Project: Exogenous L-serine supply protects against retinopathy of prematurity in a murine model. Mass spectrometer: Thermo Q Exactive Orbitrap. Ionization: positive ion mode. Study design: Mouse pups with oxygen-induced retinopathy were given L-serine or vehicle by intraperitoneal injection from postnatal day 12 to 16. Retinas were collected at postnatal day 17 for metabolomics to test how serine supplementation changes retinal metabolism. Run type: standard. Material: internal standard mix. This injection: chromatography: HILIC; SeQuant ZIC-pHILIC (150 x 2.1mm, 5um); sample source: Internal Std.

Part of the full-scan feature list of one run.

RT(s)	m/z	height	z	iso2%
93	130.0973	8.4e4	-	-
93	145.0968	7.9e4	-	-
93	99.0668	7.8e4	-	-
93	158.0919	7.5e4	-	-
93	142.0609	7.5e4	-	-
93	126.1025	7.3e4	-	-
93	100.0872	7.0e4	-	-
93	153.0766	6.9e4	-	-
93	129.0657	6.7e4	-	-
93	179.0922	6.4e4	-	-
93	123.0665	6.2e4	-	-
93	111.0918	6.2e4	-	-
93	89.0350	6.2e4	-	-
103	103.9554	1.6e5	-	-
110	103.9554	1.6e5	-	-
126	75.0558	1.2e5	-	-
127	87.0557	1.0e5	-	-
127	102.0664	8.1e4	-	-
128	98.0716	1.2e6	1	-
128	110.0714	5.9e5	1	-
128	112.0870	5.5e5	-	-
128	124.0868	5.4e5	1	-
128	97.0763	4.8e5	-	-
128	122.0712	4.5e5	1	-
128	137.0819	4.1e5	-	-
128	101.0712	3.8e5	-	-
128	140.0815	3.7e5	-	-
128	83.0609	2.4e5	1	-
128	125.0708	2.2e5	-	-
128	126.0661	2.0e5	-	-
128	136.0866	2.0e5	-	-
128	151.0974	1.9e5	-	-
128	113.0710	1.9e5	-	-
128	95.0607	1.7e5	-	-
128	128.0817	1.7e5	-	-
128	117.0659	1.6e5	-	-
128	154.0970	1.5e5	-	-
128	125.0821	1.5e5	-	-
128	138.0659	1.4e5	-	-
128	100.0508	1.3e5	-	-
128	152.0814	1.3e5	-	-
128	111.0554	1.2e5	-	-
128	155.0923	1.2e5	-	-
128	156.0763	1.1e5	-	-
128	123.0665	1.1e5	-	-
128	167.0922	1.1e5	-	-
128	109.0762	9.6e4	-	-
128	99.0668	9.1e4	-	-
128	149.0818	9.1e4	-	-
128	163.0973	9.0e4	-	-
128	141.0768	8.9e4	-	-
128	115.0867	8.8e4	-	-
128	153.0766	8.7e4	-	-
128	170.0919	8.5e4	-	-
128	131.0813	8.4e4	-	-
128	179.0921	8.4e4	-	-
128	111.0918	8.0e4	-	-
128	108.0558	7.4e4	-	-
128	139.0975	7.4e4	-	-
128	166.0970	7.3e4	-	-
128	142.0972	6.9e4	-	-
128	142.0609	6.7e4	-	-
128	165.0765	6.4e4	-	-
128	138.1023	6.3e4	-	-
128	181.1077	6.2e4	-	-
135	256.2626	3.7e5	-	-
140	103.9554	1.6e5	-	-
146	102.0665	6.3e4	-	-
153	137.0819	1.2e5	-	-
154	74.0606	2.2e5	-	-
162	147.9833	8.3e4	-	-
168	144.9818	4.9e6	1	47
168	103.9554	1.6e5	-	-
168	121.9661	1.0e5	-	-
169	427.0415	3.5e5	1	42
169	284.2938	1.5e5	-	-
169	88.0219	7.9e4	-	-
169	371.1002	6.7e4	-	-
170	452.3206	5.8e5	1	-
170	387.0101	5.1e5	1	45
170	308.0426	1.2e5	1	47
172	382.9788	2.5e6	-	-
172	384.9766	1.2e6	-	-
172	307.1894	1.5e5	-	-
172	294.2055	8.5e4	-	-
172	222.0974	8.2e4	-	-
174	263.9802	4.1e6	1	41
174	383.9872	7.8e5	1	51
174	172.1149	6.0e5	1	-
174	345.9534	5.1e5	1	16
174	421.3161	2.6e5	1	-
174	204.0869	1.8e5	-	-
174	386.9728	1.7e5	-	-
174	221.1165	1.3e5	-	-
174	128.0783	1.3e5	-	-
174	272.2000	1.2e5	1	-
174	297.0815	1.2e5	-	-
174	325.0885	1.1e5	-	-
174	149.0552	1.1e5	-	-
174	365.1198	8.0e4	-	-
